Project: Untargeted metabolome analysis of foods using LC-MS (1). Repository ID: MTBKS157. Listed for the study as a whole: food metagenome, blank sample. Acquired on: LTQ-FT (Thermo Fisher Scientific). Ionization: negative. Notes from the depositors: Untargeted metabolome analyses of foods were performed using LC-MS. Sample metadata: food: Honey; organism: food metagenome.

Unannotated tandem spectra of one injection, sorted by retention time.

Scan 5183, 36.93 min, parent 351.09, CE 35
> 50 % at m/z 305.10.
4–15 % at m/z 215.12; 307.00; 323.17; 332.97.
≤ 4 % at m/z 143.08; 160.85; 179.12; 219.17; 245.08; 261.17; 275.09; 279.39; 286.82.

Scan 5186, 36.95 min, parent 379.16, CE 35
> 50 % at m/z 217.08.
15–50 % at m/z 319.22.
4–15 % at m/z 157.06; 259.13; 289.03; 361.26.
≤ 4 % at m/z 155.16; 199.18; 333.11; 349.28; 359.22.

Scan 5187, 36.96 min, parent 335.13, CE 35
> 50 % at m/z 173.00.
4–15 % at m/z 160.98; 245.11; 317.23.
≤ 4 % at m/z 101.03; 110.99; 215.00; 274.93; 289.15; 291.10; 299.12.

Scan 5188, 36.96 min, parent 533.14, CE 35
> 50 % at m/z 335.17; 443.21; 515.33.
15–50 % at m/z 241.28; 341.28; 353.14; 371.17; 381.67; 413.21; 425.77; 473.03; 489.19; 514.09; 525.39.
4–15 % at m/z 242.29; 333.39; 397.34; 427.70; 437.24; 457.22; 471.40; 503.30.

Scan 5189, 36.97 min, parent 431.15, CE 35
> 50 % at m/z 269.11.
15–50 % at m/z 179.05.
4–15 % at m/z 143.05; 160.96; 178.43; 263.00; 323.26; 385.04; 387.15; 401.18; 413.21.
≤ 4 % at m/z 125.13; 140.95; 250.54; 287.15; 333.15; 339.51; 341.18; 343.29; 359.05; 370.74; 385.68.

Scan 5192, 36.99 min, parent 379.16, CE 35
> 50 % at m/z 217.08.
15–50 % at m/z 319.13.
4–15 % at m/z 259.06; 289.02; 361.23.
≤ 4 % at m/z 155.12; 156.98; 199.03; 201.11; 359.12.

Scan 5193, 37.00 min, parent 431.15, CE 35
> 50 % at m/z 269.06.
15–50 % at m/z 143.01; 179.01.
4–15 % at m/z 130.99; 161.01; 323.12; 387.20; 413.36.
≤ 4 % at m/z 124.89; 251.11; 263.13; 289.15; 299.19; 334.61; 341.30; 343.25; 359.27; 369.31; 385.13; 395.15; 401.06; 412.14.

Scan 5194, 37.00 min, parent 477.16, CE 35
> 50 % at m/z 431.22.
4–15 % at m/z 433.22.
≤ 4 % at m/z 297.29; 315.16; 317.13; 355.28; 386.99; 398.24; 415.10; 441.17; 446.87; 455.31; 459.21.

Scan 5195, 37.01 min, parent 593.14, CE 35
> 50 % at m/z 473.28.
15–50 % at m/z 353.15; 383.21; 503.31.
4–15 % at m/z 413.33; 455.27; 485.23; 575.32.
≤ 4 % at m/z 395.20; 431.31; 474.34; 515.35; 517.26; 533.28; 548.95; 557.28.

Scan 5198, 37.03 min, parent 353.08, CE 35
> 50 % at m/z 190.98.
≤ 4 % at m/z 179.08; 307.22.

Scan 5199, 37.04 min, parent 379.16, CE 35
> 50 % at m/z 217.05.
15–50 % at m/z 319.18.
4–15 % at m/z 259.16; 289.13; 361.18.
≤ 4 % at m/z 155.07; 157.08; 199.06; 201.06; 317.27; 333.07; 349.13; 359.08.

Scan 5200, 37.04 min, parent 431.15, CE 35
> 50 % at m/z 269.05.
15–50 % at m/z 161.03; 178.97.
4–15 % at m/z 130.89; 142.99; 323.19; 385.15; 386.32; 387.15; 413.17.
≤ 4 % at m/z 124.96; 221.14; 251.12; 298.85; 317.07; 325.22; 333.18; 334.79; 370.19; 371.44; 411.14; 412.26.

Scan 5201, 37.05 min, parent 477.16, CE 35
> 50 % at m/z 431.30.
≤ 4 % at m/z 250.49; 297.12; 381.01; 387.21; 415.27; 417.22; 433.26; 441.21; 447.35; 458.65; 459.38.

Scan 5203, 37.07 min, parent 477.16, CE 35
> 50 % at m/z 431.19.
≤ 4 % at m/z 315.24; 379.19; 381.20; 387.24; 401.23; 431.97; 459.30.

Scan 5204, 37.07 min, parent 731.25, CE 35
> 50 % at m/z 389.24; 551.02; 567.87; 568.52; 640.04; 640.79; 650.56.
15–50 % at m/z 409.03; 459.34; 505.33; 525.06; 565.35; 573.48; 594.94; 635.29; 639.25; 670.32; 671.40; 685.32; 686.34; 687.14; 700.46.

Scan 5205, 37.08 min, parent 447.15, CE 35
> 50 % at m/z 401.17.
≤ 4 % at m/z 281.12; 383.26.

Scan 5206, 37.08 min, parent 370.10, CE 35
> 50 % at m/z 324.12.
15–50 % at m/z 323.20.
≤ 4 % at m/z 326.05.

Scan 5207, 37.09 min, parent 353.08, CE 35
> 50 % at m/z 191.02.
4–15 % at m/z 178.94.
≤ 4 % at m/z 173.06; 307.22; 335.07.

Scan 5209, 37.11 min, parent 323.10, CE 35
> 50 % at m/z 160.89; 233.09.
15–50 % at m/z 100.91; 112.97; 143.02; 220.97; 277.17; 305.15.
4–15 % at m/z 118.96; 125.02; 167.05; 179.01; 197.19; 203.17; 235.03; 262.97; 275.16; 279.06; 293.26.
≤ 4 % at m/z 129.01; 130.81; 185.21.

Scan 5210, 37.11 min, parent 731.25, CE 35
> 50 % at m/z 442.03; 466.06; 532.18; 533.10; 551.08; 567.68; 568.66; 569.52; 599.74; 640.34; 641.39; 658.09; 669.25; 681.44; 685.41; 687.03; 699.14; 700.32; 701.08; 711.18; 712.10; 713.20.

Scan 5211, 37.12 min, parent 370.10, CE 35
> 50 % at m/z 324.11.
15–50 % at m/z 323.19.

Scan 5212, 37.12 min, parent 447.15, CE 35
> 50 % at m/z 401.18.
≤ 4 % at m/z 247.15; 281.21; 383.31.

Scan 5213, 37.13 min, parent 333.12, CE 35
> 50 % at m/z 171.07; 273.09; 287.12.
15–50 % at m/z 242.92.
4–15 % at m/z 127.02; 160.99; 303.24; 315.08.
≤ 4 % at m/z 100.99; 124.95; 195.07; 206.99; 208.90; 213.13; 269.08; 289.37.

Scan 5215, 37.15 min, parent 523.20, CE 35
> 50 % at m/z 199.11; 361.29; 505.19.
15–50 % at m/z 155.16; 241.19; 301.06; 343.11; 433.11.
4–15 % at m/z 271.18; 317.32; 341.37; 378.38; 385.15; 403.24; 405.46; 421.29; 435.53; 463.27; 465.37; 477.40; 479.22; 506.34.

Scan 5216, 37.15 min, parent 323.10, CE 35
> 50 % at m/z 160.92; 233.07.
15–50 % at m/z 100.92; 112.93; 143.01; 178.97; 221.02; 277.12; 305.17.
4–15 % at m/z 119.06; 124.90; 130.93; 159.01; 203.08; 235.12; 251.04; 263.13; 275.10; 293.19.
≤ 4 % at m/z 166.98; 215.12; 245.07.

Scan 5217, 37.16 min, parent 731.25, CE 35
> 50 % at m/z 551.33; 589.93; 635.25; 687.22; 708.79; 713.40.
15–50 % at m/z 303.27; 399.34; 406.49; 411.13; 476.59; 548.11; 568.34; 569.52; 610.60; 637.87; 640.39; 671.55; 685.61; 694.90; 711.30; 712.25.

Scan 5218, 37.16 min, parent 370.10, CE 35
> 50 % at m/z 324.13.
15–50 % at m/z 323.10.

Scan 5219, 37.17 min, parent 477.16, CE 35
> 50 % at m/z 432.25.
15–50 % at m/z 431.57.
4–15 % at m/z 388.11; 390.60; 434.30.
≤ 4 % at m/z 203.93; 249.88; 261.11; 307.38; 315.21; 318.24; 352.12; 360.24; 370.22; 381.12; 416.72; 418.23; 435.31; 448.56; 450.23; 459.13; 460.18.

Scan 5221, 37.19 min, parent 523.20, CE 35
> 50 % at m/z 361.20.
15–50 % at m/z 199.15; 343.18; 505.08.
4–15 % at m/z 178.96; 241.01; 271.21; 291.16; 301.13; 325.21; 341.25; 433.19; 463.21; 492.74.
≤ 4 % at m/z 223.24; 299.24; 353.82; 403.39; 415.44; 464.08; 477.04; 481.48.

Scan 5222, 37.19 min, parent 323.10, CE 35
> 50 % at m/z 160.98; 233.05.
15–50 % at m/z 100.94; 112.96; 142.99; 178.97; 221.05; 277.09; 305.02.
4–15 % at m/z 118.85; 124.97; 130.97; 158.94; 167.06; 197.05; 203.09; 235.13; 262.98; 275.13; 293.16.
≤ 4 % at m/z 155.09; 215.15.
